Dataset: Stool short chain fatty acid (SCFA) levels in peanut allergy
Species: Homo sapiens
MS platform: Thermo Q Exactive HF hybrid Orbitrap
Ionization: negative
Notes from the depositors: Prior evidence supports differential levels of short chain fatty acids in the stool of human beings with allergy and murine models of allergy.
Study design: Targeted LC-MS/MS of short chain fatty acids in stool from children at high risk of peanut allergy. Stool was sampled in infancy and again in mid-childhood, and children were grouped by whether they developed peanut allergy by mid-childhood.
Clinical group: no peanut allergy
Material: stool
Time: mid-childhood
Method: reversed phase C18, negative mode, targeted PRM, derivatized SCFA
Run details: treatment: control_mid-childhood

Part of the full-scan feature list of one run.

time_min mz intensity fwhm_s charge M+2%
6.18 196.9463 1.5e4 20 - -
6.18 366.0400 1.1e4 4 - -
6.18 420.0161 4.6e3 3 - -
6.18 336.8907 3.8e3 7 - -
6.18 324.0837 7.1e3 3 - -
6.18 196.8941 4.0e3 13 - -
6.19 287.9125 4.1e3 6 - -
6.19 227.0921 4.3e3 15 - -
6.20 412.0974 1.6e4 2 - -
6.20 435.1068 4.7e3 2 - -
6.20 298.1043 7.6e3 3 - -
6.20 389.1015 6.6e3 2 - -
6.21 206.0566 1.6e4 3 - -
6.21 241.1020 9.1e3 3 - -
6.21 263.1499 8.5e3 37 - -
6.21 334.0813 5.2e3 2 - -
6.21 320.8862 4.3e3 36 - -
6.21 200.1286 4.3e3 6 - -
6.21 469.9129 4.2e3 8 - -
6.21 368.0710 1.2e4 3 - -
6.21 300.0836 1.1e4 3 - -
6.21 191.9299 5.7e3 13 - -
6.22 385.9390 4.4e3 11 - -
6.22 295.0505 1.9e4 3 - -
6.22 254.0781 1.1e4 3 - -
6.22 352.0763 5.9e3 2 - -
6.22 209.8332 5.5e3 44 - -
6.23 305.9176 6.4e3 7 - -
6.23 238.0829 1.6e4 3 - -
6.23 160.9145 4.8e3 60 - -
6.23 208.9604 4.6e3 4 - -
6.23 180.8125 4.4e3 10 - -
6.24 172.9363 4.7e3 17 - -
6.24 221.8001 4.0e3 1 - -
6.24 326.0588 6.3e3 2 - -
6.24 301.9343 5.0e3 29 - -
6.24 279.0733 5.0e3 3 - -
6.24 348.1313 4.4e3 2 - -
6.25 261.1343 5.9e3 26 - -
6.25 316.8872 4.0e3 14 - -
6.25 258.0655 1.0e4 3 - -
6.25 157.8713 7.5e3 2 - -
6.25 293.0447 7.3e3 2 - -
6.25 314.8738 4.7e3 19 - -
6.26 320.0635 2.9e4 3 1 -
6.26 357.9539 1.7e4 3 - -
6.26 393.0431 6.6e3 3 - -
6.26 315.0268 4.5e3 2 - -
6.26 155.9305 4.3e3 24 - -
6.26 207.9755 3.9e3 10 - -
6.26 225.0615 3.8e3 10 - -
6.26 453.8549 4.8e3 4 - -
6.26 395.9085 4.5e3 25 - -
6.26 401.9905 4.2e3 2 - -
6.26 164.9283 4.1e3 2 - -
6.26 235.9899 9.0e3 11 - -
6.26 343.8935 4.4e3 11 - -
6.26 226.9002 3.8e3 18 - -
6.27 354.8956 5.1e3 25 - -
6.27 356.8878 4.4e3 20 - -
6.27 171.8311 4.1e3 4 - -
6.27 157.8715 8.7e3 11 - -
6.27 291.8650 7.1e3 40 - -
6.27 411.8936 6.7e3 62 - -
6.27 236.9118 4.1e3 4 - -
6.28 377.0713 5.1e3 2 - -
6.28 239.0534 4.4e3 12 - -
6.28 492.8055 3.9e3 20 - -
6.28 291.1099 2.8e4 5 1 -
6.28 180.8119 4.9e3 14 - -
6.28 440.1310 4.6e3 2 - -
6.29 309.0841 6.6e3 3 - -
6.29 176.9513 7.5e3 66 - -
6.29 300.0836 6.2e3 2 - -
6.29 284.9246 3.9e3 24 - -
6.30 254.0780 6.3e3 2 - -
6.30 336.1676 4.2e3 2 - -
6.30 295.1319 6.4e3 3 - -
6.30 322.1519 1.6e4 3 - -
6.30 368.0710 4.4e3 2 - -
6.31 392.1077 5.1e3 3 - -
6.32 278.1145 1.9e4 3 - -
6.32 254.9055 5.7e3 21 - -
6.32 174.9152 5.3e3 3 - -
6.32 347.1368 1.9e4 3 - -
6.32 352.1286 1.1e4 3 - -
6.32 323.0996 9.8e3 3 - -
6.32 206.0566 7.8e3 4 - -
6.32 383.0297 7.2e3 3 - -
6.32 319.8876 4.4e3 16 - -
6.33 412.0974 1.0e4 3 - -
6.33 174.9961 7.3e3 11 - -
6.33 150.9459 5.8e3 16 - -
6.33 283.1349 5.5e3 3 - -
6.33 298.1044 5.1e3 4 - -
6.33 154.9318 4.7e3 54 - -
6.33 389.8914 4.3e3 29 - -
6.33 237.9073 4.2e3 19 - -
6.33 408.1215 4.2e3 2 - -
6.33 344.1098 2.3e4 3 - -
6.33 320.1178 1.3e4 3 - -
6.33 381.0319 9.5e3 3 - -
6.33 393.8495 5.1e3 46 - -
6.33 322.1149 4.9e3 3 - -
6.33 172.9363 4.6e3 15 - -
6.33 180.8126 4.0e3 6 - -
6.34 287.0785 7.7e3 3 - -
6.34 219.9307 4.3e3 24 - -
6.34 374.1469 8.9e3 4 - -
6.34 382.1924 8.0e3 3 - -
6.34 252.0987 5.9e3 3 - -
6.34 267.8868 5.3e3 30 - -
6.34 342.9475 5.0e3 52 - -
6.34 362.1835 2.3e4 2 1 -
6.34 345.8641 5.4e3 26 - -
6.34 327.8592 4.5e3 24 - -
6.35 235.8630 7.9e3 5 - -
6.35 208.0357 5.5e3 3 - -
6.36 250.0468 1.1e4 3 - -
6.36 376.1818 8.1e3 2 - -
6.36 352.0786 5.7e3 3 - -
6.36 267.8479 5.2e3 62 - -
6.36 324.8821 4.9e3 47 - -
6.36 181.9166 3.9e3 8 - -
6.36 279.1098 2.5e4 3 1 -
6.36 350.0606 6.6e3 3 - -
6.37 393.1029 1.2e4 3 - -
6.37 396.0659 1.1e4 2 - -
6.37 378.9639 5.5e3 3 - -
6.37 239.0533 4.2e3 21 - -
6.37 180.9227 5.7e3 20 - -
6.38 164.9282 7.6e3 1 - -
6.38 246.1637 3.9e3 3 - -
6.38 421.0461 6.9e3 3 - -
6.38 163.0391 4.8e3 38 - -
6.39 191.9307 4.8e3 12 - -
6.39 287.9125 4.4e3 5 - -
6.39 337.1155 9.4e3 3 - -
6.39 154.9729 5.9e3 38 - -
6.40 266.0782 1.7e4 3 - -
6.40 312.1393 7.2e3 4 - -
6.40 276.9220 4.1e3 10 - -
6.40 365.8888 6.5e3 2 - -
6.41 367.2177 6.4e3 2 - -
6.42 252.0260 7.3e3 4 - -
6.42 159.8858 4.6e3 37 - -
6.43 180.9296 5.8e3 11 - -
6.43 388.0999 4.4e3 3 - -
6.43 224.9127 3.9e3 11 - -
6.43 425.1316 9.5e3 2 - -
6.43 471.1367 5.6e3 2 - -
6.44 235.9901 8.5e3 2 - -
6.44 181.0152 5.0e3 4 - -
6.44 268.0939 5.4e3 2 - -
6.44 322.8930 4.1e3 5 - -
6.45 191.1443 8.0e3 3 - -
6.45 364.8778 3.8e3 17 - -
6.45 192.8897 4.7e3 47 - -
6.45 167.0341 4.2e3 4 - -
6.45 223.0913 4.1e3 4 - -
6.46 292.0576 1.6e4 3 - -
6.46 191.9300 5.1e3 6 - -
6.46 325.9063 3.9e3 7 - -
6.46 240.9027 5.0e3 3 - -
6.46 316.8872 4.7e3 9 - -
6.47 383.0667 1.1e4 3 - -
6.47 285.0802 9.9e3 18 - -
6.47 395.9612 4.0e3 22 - -
6.47 169.8327 8.8e3 36 - -
6.47 171.0191 4.2e3 4 - -
6.48 166.9259 9.2e3 28 - -
6.48 180.8124 5.0e3 8 - -
6.49 439.1082 1.2e4 3 - -
6.49 157.8713 7.0e3 10 - -
6.49 387.1146 4.0e3 21 - -
6.49 393.2258 4.0e3 2 - -
6.49 327.0582 2.0e4 3 - -
6.49 332.0500 2.0e4 3 - -
6.49 220.0723 9.9e3 3 - -
6.49 363.9595 9.8e3 3 - -
6.49 325.1154 7.3e3 3 - -
6.49 400.0376 6.6e3 2 - -
6.49 265.0597 4.7e3 1 - -
6.50 362.9510 2.8e4 3 - -
6.50 300.0392 5.6e3 3 - -
6.50 371.1209 5.3e3 2 - -
6.50 395.9085 5.1e3 28 - -
6.50 271.0646 4.0e3 2 - -
6.50 361.9617 9.6e3 3 - -
6.50 364.9484 5.9e3 3 - -
6.51 235.8629 7.8e3 4 - -
6.51 282.0731 4.0e3 2 - -
6.51 236.7586 4.3e3 11 - -
6.52 235.9898 9.1e3 10 - -
6.52 174.9958 6.8e3 15 - -
6.52 398.0841 5.9e3 1 - -
6.52 261.8923 4.6e3 20 - -
6.52 354.8959 4.3e3 14 - -
6.53 303.1099 1.4e4 3 - -
6.53 252.0988 8.4e3 4 - -
